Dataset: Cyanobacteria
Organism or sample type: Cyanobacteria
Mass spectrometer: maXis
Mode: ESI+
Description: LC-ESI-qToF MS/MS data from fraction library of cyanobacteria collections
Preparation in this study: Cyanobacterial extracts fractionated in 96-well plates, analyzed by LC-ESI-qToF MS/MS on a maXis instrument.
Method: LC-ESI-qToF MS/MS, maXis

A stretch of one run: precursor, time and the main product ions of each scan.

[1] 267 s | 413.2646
189.0109  9, 206.8967  10, 253.0050  11, 253.9715  9, 260.0720  9, 262.9106  10, 281.2025  9, 301.1429  16, 303.2206  9, 319.3934  9, 352.2910  11, 396.1812  13, 410.2481  10, 413.2650  100

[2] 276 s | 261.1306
116.9647  7, 173.1755  8, 174.9873  7, 182.9612  8, 197.1354  9, 199.0317  10, 202.0955  8, 215.1768  8, 216.1237  9, 230.8948  7, 241.1401  9, 241.8885  9, 259.0840  16, 261.1284  100

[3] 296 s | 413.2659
98.9841  7, 121.0989  7, 146.1023  12, 216.9204  7, 262.9203  7, 291.9974  7, 301.1332  9, 347.8583  9, 354.2310  13, 357.1512  18, 358.0997  9, 371.1656  13, 384.8547  9, 413.2631  100

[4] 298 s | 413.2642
133.0722  8, 143.0704  8, 210.1387  7, 290.8833  8, 298.1823  8, 302.1373  7, 311.0688  8, 327.9405  8, 328.8782  9, 333.1074  17, 353.3067  9, 371.1698  11, 410.4099  8, 413.2653  100

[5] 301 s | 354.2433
121.0967  12, 132.9872  12, 220.9371  10, 239.0678  10, 269.1073  11, 272.0504  11, 288.9238  12, 299.0351  12, 301.2072  11, 313.1834  24, 314.1759  17, 331.1899  16, 352.1440  10, 354.2452  100

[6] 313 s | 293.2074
75.9968  6, 98.0595  6, 100.1119  6, 128.0038  7, 142.1220  6, 151.9820  6, 160.1361  10, 211.9861  6, 226.9591  5, 253.1064  7, 274.2136  7, 291.1939  12, 291.2225  6, 293.2077  100

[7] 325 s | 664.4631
121.0638  25, 147.0796  23, 228.0127  21, 233.1958  23, 247.1292  22, 251.8256  23, 277.2119  21, 327.1404  22, 375.1979  23, 468.8230  22, 611.6030  26, 648.4241  30, 661.3317  21, 664.4595  100

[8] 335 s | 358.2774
122.0636  37, 130.9978  27, 150.8896  38, 195.0591  36, 220.9340  54, 227.1283  58, 275.2404  39, 279.1870  35, 291.9055  32, 294.1097  39, 294.2768  100, 295.2775  29, 356.1398  29, 358.2751  73

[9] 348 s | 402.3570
95.0848  9, 137.0224  8, 148.9718  10, 163.0686  11, 197.0182  9, 199.9961  9, 283.2609  34, 284.2713  9, 297.2447  9, 319.9345  9, 382.3293  9, 387.1657  12, 399.2668  11, 402.3545  100

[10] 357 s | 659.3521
113.1393  6, 186.0837  6, 478.7216  6, 480.7966  6, 521.8334  7, 560.3640  6, 574.7587  6, 626.2689  6, 656.9069  6, 657.2522  16, 657.3550  7, 657.3803  13, 657.3910  9, 659.3531  100

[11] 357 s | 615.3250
138.0984  8, 163.0762  6, 165.0927  6, 171.0579  6, 273.1313  6, 322.2060  6, 368.0923  7, 378.9777  6, 517.1793  8, 607.2452  6, 612.3810  7, 613.3384  15, 613.3823  6, 615.3255  100

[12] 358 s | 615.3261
161.1201  3, 271.1559  3, 320.2765  3, 325.0634  2, 366.2468  3, 388.8084  2, 401.2366  2, 438.3498  3, 459.9499  2, 595.3415  4, 612.3697  8, 613.3417  5, 613.3998  4, 615.3266  100

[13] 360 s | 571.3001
105.0727  3, 164.1328  3, 194.1015  2, 287.1440  3, 295.0323  2, 315.1751  2, 528.9263  3, 549.9729  3, 551.3212  2, 567.3494  2, 568.3538  4, 569.3127  5, 569.3550  6, 571.2996  100

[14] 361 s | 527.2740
127.0320  6, 142.8965  6, 155.0719  12, 171.0632  6, 243.1190  9, 270.1562  7, 323.0605  7, 415.1541  7, 441.4568  6, 485.8064  8, 524.3143  8, 525.2784  10, 525.3323  8, 527.2712  100

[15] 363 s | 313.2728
113.0588  7, 139.1429  7, 239.2370  12, 250.2205  8, 254.2950  7, 273.1378  8, 275.1402  7, 276.8937  7, 291.0220  7, 304.1153  8, 311.0157  9, 311.1942  21, 311.2485  10, 313.2717  100

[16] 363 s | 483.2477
111.0448  5, 176.0868  5, 177.1104  6, 215.0862  5, 243.1235  5, 257.1051  5, 281.2959  5, 387.2319  5, 449.6568  5, 461.1622  5, 463.2741  6, 466.3439  5, 481.2600  11, 483.2481  100

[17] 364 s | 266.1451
95.8977  6, 131.0047  6, 140.9877  6, 147.0311  9, 156.0348  13, 160.1211  6, 183.0150  6, 191.0235  13, 211.1148  6, 221.0346  6, 251.0524  7, 251.1988  7, 257.1360  15, 266.1461  100

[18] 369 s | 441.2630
165.0927  8, 188.1009  8, 294.1848  9, 296.1988  9, 395.1994  10, 395.2390  9, 418.1383  10, 424.3882  9, 430.2780  8, 438.2449  9, 439.3057  9, 439.7298  13, 439.7430  9, 441.2637  100

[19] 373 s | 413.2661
169.0388  16, 187.0271  12, 188.1556  13, 192.1818  12, 288.9210  14, 301.1398  15, 309.9884  12, 338.1570  12, 353.7929  12, 353.8640  12, 391.2058  12, 399.2734  13, 411.0902  25, 413.2651  100

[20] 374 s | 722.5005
133.0813  16, 179.1106  15, 195.1147  15, 211.0946  16, 319.2549  16, 367.7069  15, 378.8422  19, 378.9081  16, 447.8990  15, 589.6164  16, 639.2454  16, 719.8388  15, 719.9189  15, 722.5012  100

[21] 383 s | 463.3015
135.0007  5, 211.0975  5, 215.1010  4, 220.9312  4, 313.2840  4, 359.7286  5, 361.8153  4, 372.3585  5, 373.8192  4, 389.1498  5, 411.9068  4, 422.7336  6, 461.2054  5, 463.3019  100

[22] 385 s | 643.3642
169.0495  8, 239.2370  13, 259.1486  8, 341.2750  7, 387.1271  14, 388.1232  10, 497.0879  7, 497.3069  17, 498.3136  10, 639.4117  7, 640.4100  15, 641.3325  8, 641.4117  19, 643.3660  100

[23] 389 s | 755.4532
147.0854  6, 313.2719  6, 318.1532  5, 346.8380  6, 385.0965  6, 606.4948  6, 629.3254  7, 667.2408  7, 692.8317  5, 751.4948  5, 752.4011  6, 752.5007  6, 753.4794  7, 755.4520  100

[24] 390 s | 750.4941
226.9606  33, 233.2049  45, 255.9353  33, 277.2159  43, 288.9208  29, 291.2292  30, 363.1628  54, 459.1685  30, 467.2642  32, 482.8802  33, 600.4274  27, 632.3046  33, 693.4395  31, 750.4978  100

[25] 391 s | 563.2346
98.0339  8, 155.0668  9, 158.9647  13, 161.1326  9, 173.0774  8, 259.1132  14, 309.1583  9, 318.9027  8, 384.9013  8, 414.1149  10, 511.8205  8, 561.2397  100, 561.3951  14, 563.2367  31

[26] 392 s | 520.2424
352.8611  2, 358.6873  2, 442.9633  2, 464.1461  2, 467.2858  2, 485.2902  2, 485.7842  3, 489.5024  3, 507.4829  3, 517.2131  3, 517.3339  2, 518.2186  3, 518.3737  3, 520.2430  100

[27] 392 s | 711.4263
165.0850  5, 197.0767  5, 282.8704  6, 318.1781  7, 420.7755  5, 453.1624  5, 503.3103  6, 525.2532  7, 556.7654  5, 569.6644  5, 639.9648  7, 707.4099  5, 707.4770  8, 711.4269  100

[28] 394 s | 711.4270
154.0598  2, 189.1341  2, 199.0991  2, 203.0756  2, 301.1710  2, 348.2629  2, 407.3147  2, 470.8722  2, 497.3096  2, 550.2711  2, 555.3623  2, 620.5344  2, 707.4804  2, 711.4260  100

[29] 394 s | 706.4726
131.0662  25, 147.0830  20, 165.0953  24, 232.1121  25, 233.1832  36, 319.0876  20, 436.8772  21, 473.0210  20, 499.1088  22, 523.2119  22, 641.8039  20, 663.3806  22, 704.9331  23, 706.4750  100

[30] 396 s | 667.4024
107.0876  7, 209.0120  6, 226.9472  7, 234.9864  6, 278.0211  7, 299.1073  7, 325.9142  7, 341.1427  6, 358.9702  6, 382.2747  8, 394.7131  7, 538.2690  7, 664.4431  14, 667.4023  100

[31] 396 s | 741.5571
318.2768  15, 382.2746  100, 383.2769  27, 384.2688  11

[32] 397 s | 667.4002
139.0732  3, 142.0818  3, 142.9371  3, 186.0541  3, 234.1880  3, 242.1118  3, 382.2740  6, 382.3370  3, 383.2806  4, 385.1597  3, 453.3283  3, 624.5276  3, 663.4316  3, 667.4032  100

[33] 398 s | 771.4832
133.0607  7, 192.1406  6, 226.9502  6, 227.9529  6, 249.0041  6, 318.2750  20, 319.2872  8, 382.2742  100, 383.2781  26, 408.2115  7, 624.7913  6, 673.3220  8, 769.3617  7, 771.4830  21

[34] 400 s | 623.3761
161.1124  5, 348.1850  5, 379.3924  5, 405.2087  5, 405.4069  11, 406.4062  6, 423.4193  9, 445.3752  6, 459.4417  18, 460.4382  7, 511.7712  5, 620.3989  9, 621.4299  5, 623.3744  100

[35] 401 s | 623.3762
184.0693  2, 213.0802  2, 219.0654  2, 226.9515  2, 261.1098  2, 459.4377  4, 460.4394  2, 493.8848  2, 504.3022  2, 616.7871  2, 620.4094  3, 621.3279  2, 621.3654  2, 623.3762  100

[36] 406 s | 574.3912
123.0803  9, 215.1281  17, 222.1160  10, 245.1185  10, 277.2186  9, 283.2618  9, 288.9244  9, 293.2231  10, 313.2726  18, 318.1251  9, 478.8185  9, 495.2393  10, 572.4547  14, 574.3951  100

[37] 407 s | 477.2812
128.9512  8, 175.1375  7, 177.1158  9, 183.0958  7, 279.9158  7, 280.1723  8, 298.9558  7, 411.8603  8, 434.2190  7, 436.2410  7, 467.7722  7, 471.2221  7, 475.2952  11, 477.2817  100

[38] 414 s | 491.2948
169.0492  8, 211.1293  9, 220.9371  10, 227.1301  10, 237.1422  9, 251.1503  9, 350.8864  8, 393.3225  9, 395.2906  10, 401.8226  10, 413.2654  20, 420.8779  11, 489.2863  21, 491.2977  100

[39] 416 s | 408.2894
95.0344  7, 213.0452  6, 224.0780  6, 252.0532  8, 256.9044  6, 330.2040  7, 344.2900  10, 348.2705  6, 349.1774  7, 373.2462  6, 390.3325  6, 406.1590  6, 406.4037  7, 408.2890  100

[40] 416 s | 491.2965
96.0811  7, 169.0415  6, 184.0694  7, 198.0811  7, 226.9412  7, 346.8457  7, 413.2773  10, 431.3251  9, 450.4806  10, 465.9233  7, 474.8237  7, 489.3178  7, 489.6613  7, 491.2956  100

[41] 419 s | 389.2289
113.1398  12, 148.9307  10, 149.0236  65, 150.0257  9, 167.0335  17, 230.0002  11, 252.1166  12, 322.3064  27, 339.6632  10, 355.2172  10, 372.2129  10, 386.3059  12, 387.3096  10, 389.2284  100

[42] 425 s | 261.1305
100.9922  6, 129.9881  4, 135.1142  5, 144.0386  7, 147.0470  6, 185.0294  5, 220.9462  5, 241.1960  5, 259.0857  3, 259.1108  8, 259.2787  9, 261.1299  100

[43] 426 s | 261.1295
82.9793  8, 97.9985  7, 125.0288  8, 162.9746  7, 167.1089  8, 217.8536  6, 218.8889  7, 219.1009  7, 258.2748  10, 259.1046  7, 259.1292  8, 259.2806  44, 261.1304  100

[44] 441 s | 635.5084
322.2776  10, 362.9261  11, 387.3951  17, 388.3925  11, 405.4039  35, 406.4159  11, 423.4155  24, 424.4120  10, 430.9104  16, 441.4317  23, 459.4401  100, 460.4467  41, 632.2831  10, 633.4048  10

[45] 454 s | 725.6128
244.1162  3, 374.3022  100, 375.3027  17, 376.3085  7, 594.8665  4, 595.8669  3

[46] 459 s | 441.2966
166.9752  7, 267.1716  8, 304.8834  6, 352.7158  6, 355.1908  6, 362.6678  9, 373.3412  7, 389.2325  7, 398.1967  9, 408.3723  6, 438.2419  6, 439.2429  10, 439.2876  7, 441.2942  100

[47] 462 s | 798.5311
174.0306  8, 196.1003  10, 200.9515  9, 226.9521  11, 245.1531  10, 451.5250  9, 502.7398  10, 617.5543  8, 730.7739  11, 766.5038  12, 766.5143  18, 767.5117  15, 796.5851  9, 798.5269  100

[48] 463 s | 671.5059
158.9664  2, 179.1561  2, 295.2068  2, 348.8691  2, 509.4606  5, 510.4506  4, 591.0193  2, 599.4048  2, 617.7274  2, 668.4113  3, 669.3103  2, 669.4233  2, 669.4565  3, 671.5060  100

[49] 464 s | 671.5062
344.7375  1, 509.4564  1, 510.4427  1, 668.5026  1, 668.9944  2, 669.4955  1, 671.5082  100

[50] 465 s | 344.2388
97.1041  5, 98.9762  5, 100.9921  9, 145.0483  5, 146.0447  5, 156.1395  5, 201.0031  10, 235.1635  5, 257.7186  6, 263.7130  5, 272.2048  6, 295.1895  5, 319.2337  6, 344.2393  100

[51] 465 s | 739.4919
226.9503  13, 299.2589  11, 369.1396  10, 415.7533  11, 432.1772  10, 601.2673  10, 601.4528  9, 636.2603  10, 671.5065  100, 672.5063  92, 673.5114  23, 693.4714  18, 734.7872  11, 737.4703  12

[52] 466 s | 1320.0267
123.0405  7, 226.9501  6, 526.8375  7, 657.4071  8, 667.3955  7, 669.5104  8, 671.3965  6, 671.5074  100, 671.6115  8, 672.5065  22, 673.5070  15, 805.7635  6, 1287.1172  9, 1298.7606  6

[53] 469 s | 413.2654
140.9573  7, 146.1411  7, 277.9186  9, 301.1383  7, 302.1360  7, 315.1507  7, 336.2789  8, 371.1615  10, 371.2575  8, 372.2130  8, 403.2527  7, 404.7728  14, 410.2852  8, 413.2656  100

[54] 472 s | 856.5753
170.1222  7, 180.9612  7, 226.9503  11, 229.0357  7, 289.1748  8, 327.9042  9, 467.0925  8, 653.4644  7, 709.8245  7, 719.8388  7, 810.4141  7, 824.5198  13, 854.5553  7, 856.5728  100

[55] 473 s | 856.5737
158.9724  3, 183.1094  3, 226.9524  3, 337.8680  3, 375.2521  3, 420.9759  3, 471.2893  3, 556.2729  2, 730.5089  3, 757.2642  2, 824.5510  14, 825.5463  7, 826.5466  4, 856.5742  100

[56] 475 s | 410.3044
195.1260  4, 236.1228  4, 257.0066  4, 301.1728  4, 347.3101  6, 348.8540  4, 352.0619  4, 371.1537  4, 371.1997  4, 391.7376  4, 392.3473  5, 395.3185  4, 408.3624  4, 410.3050  100

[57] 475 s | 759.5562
155.0670  7, 187.0517  7, 226.9563  14, 403.2603  7, 410.2990  10, 457.1116  7, 470.1473  7, 486.9611  7, 532.8712  7, 542.1411  7, 600.4964  7, 701.2819  7, 715.3820  7, 759.5529  100

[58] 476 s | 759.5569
158.9705  7, 189.0877  7, 226.9491  10, 231.1339  7, 288.9225  18, 410.3118  8, 413.2571  9, 424.8848  9, 587.7719  11, 649.8199  6, 702.3204  6, 714.1368  6, 755.4460  8, 759.5588  100

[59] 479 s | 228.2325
90.9733  6, 102.0971  5, 119.0576  6, 123.1156  6, 145.0123  6, 145.9274  6, 170.0885  6, 178.1185  6, 186.9558  17, 186.9863  5, 190.9341  6, 203.1398  13, 226.1833  6, 228.2320  100

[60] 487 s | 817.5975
203.9589  9, 242.1551  7, 279.1608  7, 412.2708  7, 537.0696  8, 542.9432  7, 657.5098  6, 680.8259  9, 695.3024  9, 715.5420  7, 771.7649  7, 792.4978  7, 815.5049  25, 817.5972  100
